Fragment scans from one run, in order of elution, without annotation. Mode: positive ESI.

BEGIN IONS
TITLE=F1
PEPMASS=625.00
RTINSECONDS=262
112.112 195
121.029 85
149.024 300
167.035 78
196.133 35
197.043 116
204.981 186
207.066 106
216.066 47
220.954 35
296.148 268
297.151 45
307.238 68
311.183 78
335.112 31
352.997 69
357.019 118
363.069 255
364.073 39
365.122 999
365.315 37
366.125 172
371.008 33
385.973 125
413.073 45
429.050 130
465.231 90
481.132 75
508.300 72
569.315 888
570.318 218
571.321 46
583.294 88
585.289 84
620.400 138
621.402 45
END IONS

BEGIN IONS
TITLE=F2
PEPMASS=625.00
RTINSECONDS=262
112.113 226
121.029 97
149.024 331
167.035 87
196.134 53
197.043 151
200.072 40
204.981 210
207.066 124
216.066 43
220.953 39
280.133 41
296.148 330
297.151 53
307.239 108
311.184 87
335.112 39
352.997 84
357.019 134
363.069 299
364.073 50
365.121 444
366.126 75
385.973 153
413.072 51
429.050 150
465.231 143
481.132 88
508.300 63
569.315 999
570.318 250
571.321 55
583.294 85
585.289 91
620.400 153
621.402 46
END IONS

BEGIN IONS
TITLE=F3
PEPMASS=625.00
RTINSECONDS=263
112.112 185
121.029 76
149.024 261
167.035 71
196.134 48
197.043 140
200.071 42
204.981 172
207.066 104
225.160 35
280.134 35
296.148 288
297.151 41
307.238 93
311.183 66
335.113 37
352.997 65
357.019 108
363.069 249
364.073 40
365.122 182
385.973 119
413.072 41
413.265 33
429.050 120
465.231 135
481.133 103
508.300 52
569.315 999
569.556 35
570.318 243
571.320 54
583.294 62
585.289 88
620.400 103
621.402 32
END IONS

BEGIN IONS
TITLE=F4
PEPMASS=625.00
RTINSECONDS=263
112.112 124
121.029 52
133.086 23
149.024 180
167.034 46
196.133 28
197.042 101
200.072 28
204.981 111
207.066 66
280.133 24
296.148 199
297.150 30
307.238 58
311.183 42
335.112 31
352.997 44
357.019 75
363.069 155
364.073 25
365.121 92
385.972 81
413.073 30
413.264 28
429.049 81
465.230 78
481.132 119
482.136 25
508.299 46
569.314 999
569.556 38
570.318 258
571.320 58
583.295 43
585.288 90
620.398 61
END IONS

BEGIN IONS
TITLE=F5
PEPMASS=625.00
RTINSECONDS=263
65.039 45
77.039 47
79.055 24
83.086 39
89.060 31
112.113 159
121.029 47
133.087 34
149.024 161
167.035 44
197.043 89
204.982 85
207.066 54
296.148 191
297.152 32
307.239 47
311.184 36
335.112 32
352.999 33
357.020 56
363.070 137
365.123 72
385.973 66
413.266 24
429.051 63
465.232 40
481.134 147
482.137 28
508.302 38
569.317 999
569.558 35
570.320 249
571.323 55
583.296 41
585.292 89
620.402 37
END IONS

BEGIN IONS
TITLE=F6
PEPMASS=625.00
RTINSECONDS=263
112.113 83
115.055 17
121.029 30
133.086 27
149.024 117
167.034 29
197.042 61
204.981 76
207.066 42
279.119 17
296.148 118
297.152 19
307.239 34
311.183 29
335.112 29
352.997 27
357.019 44
363.069 97
365.122 56
385.973 50
413.073 18
413.265 19
429.050 47
465.231 20
479.246 20
481.132 141
482.136 28
508.299 28
547.333 21
569.315 999
570.319 240
571.318 37
583.294 58
585.289 77
586.293 19
620.399 42
END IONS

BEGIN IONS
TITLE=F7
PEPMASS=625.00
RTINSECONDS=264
112.113 143
115.055 33
121.029 47
133.086 38
149.024 184
167.035 41
197.043 85
204.982 111
207.066 76
279.121 29
296.148 174
297.152 28
307.239 55
311.184 57
335.112 41
352.998 33
357.020 56
363.069 176
365.122 79
385.973 66
421.241 30
429.050 57
479.247 39
481.133 187
482.137 40
508.299 29
547.333 31
569.315 999
569.557 35
570.319 250
571.321 57
583.295 119
584.299 34
585.290 94
620.400 94
621.403 29
END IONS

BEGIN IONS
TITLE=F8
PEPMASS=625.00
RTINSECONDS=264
91.054 75
112.112 476
115.055 130
117.070 70
121.029 126
133.086 69
149.024 511
184.076 142
184.133 95
197.042 212
204.981 142
207.066 257
214.087 90
265.108 69
279.120 100
296.148 434
297.150 76
307.238 146
311.184 170
363.069 895
364.072 128
365.122 151
379.034 76
421.241 158
435.220 117
449.198 78
449.310 77
479.246 117
481.132 227
569.314 999
570.318 249
583.294 234
585.290 91
597.273 131
620.400 232
621.402 78
END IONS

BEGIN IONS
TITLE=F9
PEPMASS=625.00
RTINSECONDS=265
83.086 66
91.054 71
112.113 441
114.092 61
115.055 125
117.070 68
121.029 137
149.024 511
184.076 143
184.134 126
197.043 205
204.981 83
207.066 248
214.087 106
273.168 64
279.120 66
296.147 419
297.151 70
307.238 130
311.184 137
363.069 999
364.072 159
365.122 88
379.033 92
421.242 154
435.219 116
449.200 66
461.236 62
479.246 107
481.132 92
493.226 61
569.315 328
570.319 78
583.294 108
597.272 77
620.399 124
END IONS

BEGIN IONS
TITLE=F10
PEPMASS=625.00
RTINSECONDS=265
83.086 57
91.055 70
112.113 392
114.092 59
115.055 129
117.070 65
121.029 132
128.063 58
149.024 480
157.052 52
166.123 56
184.076 140
184.134 111
197.043 202
201.048 55
204.982 59
207.066 238
214.087 112
273.167 70
279.118 60
296.148 423
297.152 63
307.238 107
311.184 127
363.069 999
364.073 150
365.121 59
379.034 94
421.241 156
435.219 98
449.201 57
461.236 55
479.247 102
493.226 53
569.314 94
620.400 56
END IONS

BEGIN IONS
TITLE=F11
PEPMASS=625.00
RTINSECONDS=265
83.086 81
91.054 87
100.113 66
112.113 463
114.092 68
115.054 171
117.070 85
121.029 139
127.055 60
128.062 63
149.024 529
157.051 62
170.117 61
184.076 169
184.133 93
197.043 225
204.981 58
207.066 272
210.113 59
214.087 129
273.167 104
279.117 68
296.148 459
297.152 78
307.238 120
311.183 170
347.204 63
363.069 999
364.072 149
379.034 96
421.241 245
435.219 127
449.200 63
449.309 61
479.246 137
493.225 59
END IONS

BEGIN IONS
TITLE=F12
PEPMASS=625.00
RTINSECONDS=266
83.086 92
91.055 120
100.112 79
105.034 84
112.113 646
115.055 255
117.070 128
121.029 153
128.062 84
129.068 78
149.024 608
157.134 104
184.076 212
197.043 232
207.066 323
210.113 82
214.087 127
227.060 107
273.167 167
279.110 147
296.148 482
297.151 78
307.239 171
311.184 324
311.233 103
335.112 100
347.203 88
363.069 999
364.072 142
379.034 91
421.241 437
422.245 89
435.220 194
449.309 140
465.267 87
479.247 163
END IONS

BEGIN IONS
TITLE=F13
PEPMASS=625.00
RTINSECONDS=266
83.086 132
91.055 192
105.034 141
112.113 999
115.055 395
117.070 170
121.029 165
128.062 149
129.069 134
149.024 682
157.134 194
184.076 327
197.043 202
207.066 431
227.060 181
239.212 130
267.207 137
271.152 143
273.168 293
279.104 131
296.147 421
307.238 262
311.183 586
311.233 275
335.111 236
347.204 149
363.069 918
364.073 135
421.241 795
422.245 140
435.219 350
449.200 126
449.309 344
451.250 141
465.267 160
479.246 197
END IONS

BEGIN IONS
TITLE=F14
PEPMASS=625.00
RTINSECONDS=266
83.086 122
91.055 159
100.113 141
105.034 176
112.113 999
115.055 326
117.070 144
128.062 158
129.069 166
149.024 546
157.134 233
184.076 322
207.066 363
225.161 117
227.060 162
239.213 174
265.108 128
267.207 184
271.153 160
273.168 345
279.115 133
293.223 171
296.148 219
307.238 271
311.183 577
311.233 425
335.111 348
347.203 131
363.069 443
421.242 725
422.245 144
435.220 386
449.309 405
451.252 185
465.266 215
479.246 162
END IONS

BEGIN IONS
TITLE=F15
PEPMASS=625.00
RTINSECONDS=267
77.039 118
83.086 120
91.054 125
100.113 162
103.053 121
105.034 181
112.113 999
115.055 260
128.062 156
129.068 170
149.024 415
157.134 304
172.084 133
184.076 290
202.160 127
207.066 309
239.212 183
267.207 236
271.152 138
273.167 334
279.118 109
293.223 213
307.239 287
311.183 477
311.233 547
335.111 445
347.204 137
363.069 179
421.241 548
422.246 118
435.220 370
449.200 128
449.310 327
451.251 160
465.267 206
479.247 140
END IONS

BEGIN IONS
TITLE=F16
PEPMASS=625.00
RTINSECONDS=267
77.039 139
83.086 116
100.113 164
103.053 120
105.034 202
112.113 999
115.054 222
128.062 138
129.068 187
130.050 146
149.024 403
157.134 303
172.085 152
184.076 351
198.066 161
202.159 140
207.066 310
239.212 221
243.089 130
265.107 124
267.207 242
271.152 135
273.167 279
293.223 266
307.238 286
311.183 484
311.233 748
312.236 130
335.110 519
347.204 145
421.240 520
435.219 383
449.201 125
449.310 247
465.265 169
479.246 170
END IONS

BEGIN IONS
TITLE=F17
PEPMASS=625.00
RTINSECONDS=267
77.039 129
100.112 135
103.053 134
105.034 188
112.113 999
115.055 200
128.062 147
129.068 201
130.051 187
149.024 388
157.134 242
172.087 199
184.076 435
198.067 200
202.159 168
207.066 344
239.212 161
243.088 156
265.106 114
267.207 202
273.168 241
293.223 382
307.238 283
311.183 519
311.233 999
312.237 166
335.111 595
347.205 150
419.226 112
421.241 663
422.246 137
435.220 403
449.199 119
449.310 167
479.246 169
493.226 122
END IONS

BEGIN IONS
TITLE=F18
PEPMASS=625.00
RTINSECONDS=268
77.039 124
91.055 94
103.053 104
105.034 172
112.040 92
112.112 690
115.055 158
128.062 100
129.068 157
130.051 172
149.024 277
157.134 115
172.086 143
184.076 476
198.067 156
202.159 144
207.066 252
211.144 96
243.088 131
265.107 96
267.207 102
273.167 200
293.223 372
296.147 94
307.238 223
311.182 401
311.233 999
312.236 177
335.111 457
347.204 134
419.224 104
421.241 597
422.245 119
435.220 303
449.200 96
479.246 110
END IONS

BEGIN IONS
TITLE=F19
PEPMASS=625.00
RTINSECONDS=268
77.039 96
91.055 70
105.034 138
112.040 76
112.112 471
115.055 125
129.067 123
130.051 156
149.024 202
172.087 95
184.076 529
185.078 84
198.067 99
201.048 69
202.159 169
207.065 200
211.145 81
212.129 85
243.088 81
265.108 68
273.167 191
279.095 67
293.222 354
294.227 69
296.148 108
307.238 161
311.182 264
311.233 999
312.237 166
335.111 373
347.203 97
419.225 98
421.241 428
422.245 86
435.219 221
449.309 69
END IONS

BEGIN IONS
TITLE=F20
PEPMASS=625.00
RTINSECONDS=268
77.039 96
83.086 59
105.034 127
112.040 81
112.112 402
115.055 111
129.067 104
130.051 172
149.024 175
184.076 516
185.079 84
201.047 57
202.160 199
207.066 162
211.145 80
212.129 89
265.108 67
266.154 57
273.168 233
279.096 60
293.223 348
294.226 61
296.148 104
307.238 139
311.182 175
311.233 999
312.237 174
335.111 362
347.203 69
408.126 59
419.225 100
421.241 301
422.246 65
435.220 178
449.309 73
612.320 59
END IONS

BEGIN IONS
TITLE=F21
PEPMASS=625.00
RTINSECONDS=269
77.039 93
91.055 59
105.034 121
112.040 90
112.113 423
115.055 110
129.066 95
130.051 189
149.024 182
184.076 472
185.080 73
202.160 220
203.081 62
207.066 165
211.144 80
212.129 104
225.160 60
265.108 67
273.168 353
293.223 356
294.227 63
296.148 126
307.238 148
311.182 134
311.233 999
312.237 176
335.111 456
336.115 77
347.204 59
408.127 72
419.225 92
421.241 271
435.221 169
449.310 107
612.320 96
613.336 115
END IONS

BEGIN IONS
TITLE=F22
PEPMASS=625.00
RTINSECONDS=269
77.039 87
105.034 104
112.040 86
112.113 527
115.054 120
129.066 108
130.051 183
149.024 214
184.076 393
202.160 223
203.081 75
207.066 193
211.145 85
212.129 105
225.160 99
265.107 70
273.168 556
274.171 81
293.224 369
294.226 67
296.148 159
307.239 245
311.183 143
311.233 999
312.237 170
323.233 68
335.111 737
336.114 113
419.225 83
421.241 323
435.221 203
449.309 118
588.411 69
612.321 156
613.339 362
614.343 97
END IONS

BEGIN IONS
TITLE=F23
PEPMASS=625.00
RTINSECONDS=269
105.034 76
112.040 85
112.112 605
115.054 118
129.067 92
130.051 130
143.081 82
149.024 250
159.077 79
184.076 241
202.159 157
203.082 95
207.066 196
225.160 126
241.155 101
273.168 676
274.171 99
277.069 74
279.095 74
293.223 272
296.148 199
307.238 343
311.183 167
311.233 733
312.237 128
323.234 180
335.111 999
336.114 163
361.184 87
421.241 421
422.244 85
435.220 225
449.308 80
612.321 135
613.340 794
614.343 218
END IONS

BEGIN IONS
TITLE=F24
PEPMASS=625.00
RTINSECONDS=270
112.040 58
112.113 495
115.054 79
133.087 71
143.082 67
149.024 207
159.077 97
184.076 96
202.159 69
203.082 70
207.066 161
225.160 109
241.155 134
273.168 579
274.171 89
277.069 69
279.207 57
293.223 142
296.148 148
307.239 288
311.183 125
311.233 371
312.237 59
323.234 253
335.111 822
336.115 129
361.184 69
421.241 428
422.245 85
435.220 232
449.201 58
588.410 76
612.319 65
613.340 999
614.344 274
615.347 63
END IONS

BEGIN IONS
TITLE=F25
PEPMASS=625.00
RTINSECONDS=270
112.040 43
112.113 372
115.053 66
133.087 63
141.067 43
143.081 45
149.023 146
159.077 103
180.139 64
203.082 68
207.066 112
225.160 65
241.155 137
273.168 449
274.171 65
277.069 45
279.208 55
293.223 57
296.148 88
307.239 172
311.183 92
311.233 150
323.234 261
324.236 50
335.111 494
336.114 74
421.241 335
422.245 63
435.220 192
449.198 41
479.246 42
588.409 74
591.360 48
613.340 999
614.344 276
615.346 62
END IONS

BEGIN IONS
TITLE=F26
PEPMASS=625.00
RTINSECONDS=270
91.055 34
112.040 46
112.113 329
115.053 52
133.086 60
141.066 44
149.023 121
159.077 113
180.138 71
203.081 69
207.066 85
225.160 33
241.155 151
244.097 39
273.168 404
274.170 55
277.069 33
279.095 34
279.207 60
296.149 52
307.239 96
311.183 70
311.233 67
323.233 317
324.237 63
335.111 300
336.115 48
421.240 253
422.245 48
435.220 152
479.246 42
588.409 74
591.358 46
613.340 999
614.344 263
615.346 63
END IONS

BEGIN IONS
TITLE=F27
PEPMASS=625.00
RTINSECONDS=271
91.055 36
112.040 53
112.113 323
115.053 52
133.087 56
141.067 60
149.024 103
159.077 139
180.138 90
197.129 32
203.082 83
207.066 80
241.155 202
244.097 34
273.168 358
274.171 50
279.208 63
307.238 48
311.183 64
311.233 36
323.233 373
324.236 76
335.111 181
409.149 42
421.241 204
422.245 39
435.220 116
479.245 43
481.260 33
588.409 64
591.360 50
608.384 32
613.340 999
613.591 34
614.345 274
615.347 64
END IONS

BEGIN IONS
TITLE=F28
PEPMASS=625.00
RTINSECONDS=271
91.055 33
98.061 38
112.040 64
112.112 324
115.053 53
133.086 52
141.067 64
149.024 104
159.077 163
180.138 108
194.118 35
197.128 34
203.082 69
207.066 74
241.155 247
242.158 35
273.168 345
274.171 45
279.207 71
311.183 64
323.233 481
324.236 92
335.111 153
409.148 49
421.240 182
422.245 33
435.219 86
479.246 38
481.260 33
509.256 40
588.409 46
591.359 45
613.340 999
613.591 34
614.344 273
615.345 63
END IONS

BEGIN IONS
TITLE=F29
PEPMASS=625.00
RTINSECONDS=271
91.055 29
98.062 38
112.040 64
112.113 297
115.053 57
133.087 56
141.067 64
149.024 103
159.077 161
180.139 106
194.118 33
197.129 40
203.082 46
207.066 72
241.155 244
242.158 32
273.168 310
274.171 42
279.207 80
311.183 63
323.233 466
324.236 95
335.110 132
409.148 57
421.111 31
421.241 138
435.221 64
479.245 34
481.262 29
509.256 50
591.359 44
608.385 29
613.341 999
613.591 35
614.345 272
615.346 65
END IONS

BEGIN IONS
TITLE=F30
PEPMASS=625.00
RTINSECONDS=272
89.061 23
98.062 24
112.040 41
112.113 208
115.053 48
133.087 52
141.067 43
149.024 92
159.077 103
180.139 67
194.119 23
197.129 34
203.082 27
207.066 58
241.156 156
263.213 32
273.168 249
274.171 32
277.069 30
279.208 72
311.184 44
323.234 307
324.237 63
335.111 119
409.150 48
421.112 26
421.241 75
435.220 36
481.262 24
509.257 46
591.360 48
608.385 32
613.341 999
613.592 37
614.345 274
615.347 67
END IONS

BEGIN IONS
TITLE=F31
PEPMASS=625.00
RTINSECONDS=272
89.060 26
112.040 26
112.112 156
115.052 40
121.029 22
133.086 62
141.067 29
149.024 96
159.077 69
163.123 31
177.112 31
180.139 43
193.050 21
197.129 27
207.065 51
228.067 31
241.155 99
263.212 34
273.167 209
274.171 30
277.069 33
279.207 56
311.183 38
323.233 196
324.236 38
335.110 122
409.148 42
421.112 25
421.240 34
481.262 23
509.257 42
591.359 59
608.385 39
613.342 999
614.344 220
615.347 49
END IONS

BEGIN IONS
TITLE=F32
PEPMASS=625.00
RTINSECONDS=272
89.060 20
112.113 87
115.053 22
121.029 16
133.087 46
141.067 14
149.024 70
159.077 28
163.123 24
177.112 22
180.139 19
193.051 18
197.129 14
207.066 34
228.066 34
241.155 42
263.213 26
273.168 117
274.171 16
277.069 24
279.207 30
311.183 23
323.233 80
324.237 16
335.110 82
336.114 14
409.149 28
421.111 17
449.310 14
481.261 16
509.257 28
591.359 45
608.385 28
613.341 999
614.344 252
615.346 50
END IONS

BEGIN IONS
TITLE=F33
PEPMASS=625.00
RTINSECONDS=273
89.060 23
112.113 114
115.053 25
121.029 24
129.054 17
133.087 55
149.024 104
159.077 25
163.123 44
177.112 26
193.051 29
200.072 21
205.133 21
207.066 50
228.066 71
241.155 32
263.213 41
273.168 130
275.212 23
277.069 30
279.207 27
311.184 39
323.233 66
335.111 108
364.155 23
409.149 43
421.112 25
449.311 24
481.262 20
509.257 41
591.360 52
608.386 31
613.341 999
613.592 38
614.345 282
615.346 66
END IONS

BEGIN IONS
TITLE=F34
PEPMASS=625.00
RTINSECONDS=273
112.112 179
115.054 35
121.029 44
133.087 52
149.024 167
150.023 26
159.077 26
163.123 77
177.113 27
193.051 49
200.071 33
203.082 31
205.133 34
207.066 81
228.066 152
241.155 34
263.212 75
273.168 151
275.212 45
277.069 28
279.095 27
311.183 68
323.233 59
335.111 130
364.155 34
409.148 75
421.112 47
449.310 45
481.261 31
509.256 79
591.359 50
608.385 29
613.341 999
613.591 35
614.344 274
615.346 61
END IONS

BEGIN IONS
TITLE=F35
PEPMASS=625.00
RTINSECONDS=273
112.113 394
115.054 63
121.029 93
128.063 54
133.087 71
149.024 385
150.023 68
163.123 177
193.050 113
200.072 53
201.048 52
203.081 66
205.134 67
207.066 173
228.066 379
229.069 75
263.212 172
265.108 55
273.168 229
275.212 104
279.095 52
296.148 97
311.183 135
323.233 76
335.111 158
351.179 54
409.148 202
421.111 113
449.310 104
481.261 59
509.257 252
523.270 55
591.361 55
613.341 999
614.344 271
615.346 66
END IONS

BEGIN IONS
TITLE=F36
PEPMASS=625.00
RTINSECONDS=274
91.054 125
112.112 962
115.055 131
121.029 249
128.063 132
149.024 983
150.023 161
159.013 117
163.123 397
193.050 303
201.048 119
203.082 189
207.066 447
228.066 999
229.066 178
263.212 389
273.167 472
275.212 170
279.095 116
281.070 128
296.147 399
310.145 120
311.182 264
323.234 122
335.111 247
351.178 129
409.148 679
410.152 124
421.111 335
449.310 250
477.229 120
509.257 773
510.260 176
523.271 177
613.341 891
614.344 243
END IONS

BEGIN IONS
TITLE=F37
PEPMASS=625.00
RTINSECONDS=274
83.086 107
112.113 837
115.054 112
121.029 258
128.063 110
129.069 103
149.024 999
150.023 159
163.123 312
193.050 279
197.043 140
201.048 109
203.082 225
204.981 114
207.066 434
228.066 915
229.068 113
263.212 346
273.167 414
279.095 102
281.070 134
296.147 535
310.146 125
311.183 216
335.111 168
351.177 130
409.148 739
410.151 138
421.111 419
449.310 269
477.230 120
481.260 103
509.257 693
510.259 150
523.270 177
613.340 251
END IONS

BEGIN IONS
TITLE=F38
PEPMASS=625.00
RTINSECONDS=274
83.086 96
91.055 106
112.113 750
115.054 95
121.029 274
128.063 112
149.023 999
150.023 153
163.123 297
193.050 290
197.043 175
201.048 99
203.082 257
204.981 105
207.066 438
228.066 885
263.212 310
273.167 414
281.071 95
296.148 652
297.152 100
305.100 98
310.145 112
311.183 199
335.111 144
351.177 112
363.068 94
409.147 657
410.151 126
421.111 478
449.310 339
479.246 95
493.225 101
509.258 472
510.261 99
523.270 192
END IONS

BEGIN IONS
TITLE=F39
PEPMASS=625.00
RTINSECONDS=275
81.045 97
83.086 112
91.055 102
112.112 789
115.055 120
121.029 260
128.062 107
149.024 997
150.023 172
163.123 323
193.050 243
197.042 204
203.082 260
207.066 420
228.066 999
229.067 182
263.212 335
273.167 451
296.147 768
297.150 124
310.144 117
311.183 185
335.110 138
351.177 102
363.068 111
409.147 456
421.111 514
422.116 97
449.310 456
450.313 109
465.268 120
479.245 106
493.226 99
509.258 263
523.270 177
621.383 101
END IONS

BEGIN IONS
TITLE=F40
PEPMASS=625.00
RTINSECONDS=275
81.045 87
83.086 97
98.025 86
112.112 599
115.055 82
116.034 72
121.029 165
123.091 75
128.063 94
149.024 610
150.022 138
163.123 336
181.133 84
193.050 128
197.043 168
203.082 135
207.066 290
228.066 999
229.068 170
263.212 329
273.167 349
296.147 655
297.150 95
310.144 118
311.182 121
335.111 109
409.147 192
421.111 366
449.309 326
450.312 84
465.267 125
479.245 99
493.225 83
509.260 98
523.271 133
621.383 90
END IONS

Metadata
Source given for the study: cover crops
Method: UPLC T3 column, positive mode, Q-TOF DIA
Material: root exudate
Setting: hydroponic
Data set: CoverCrop RootExudates LCMS/MS DIA
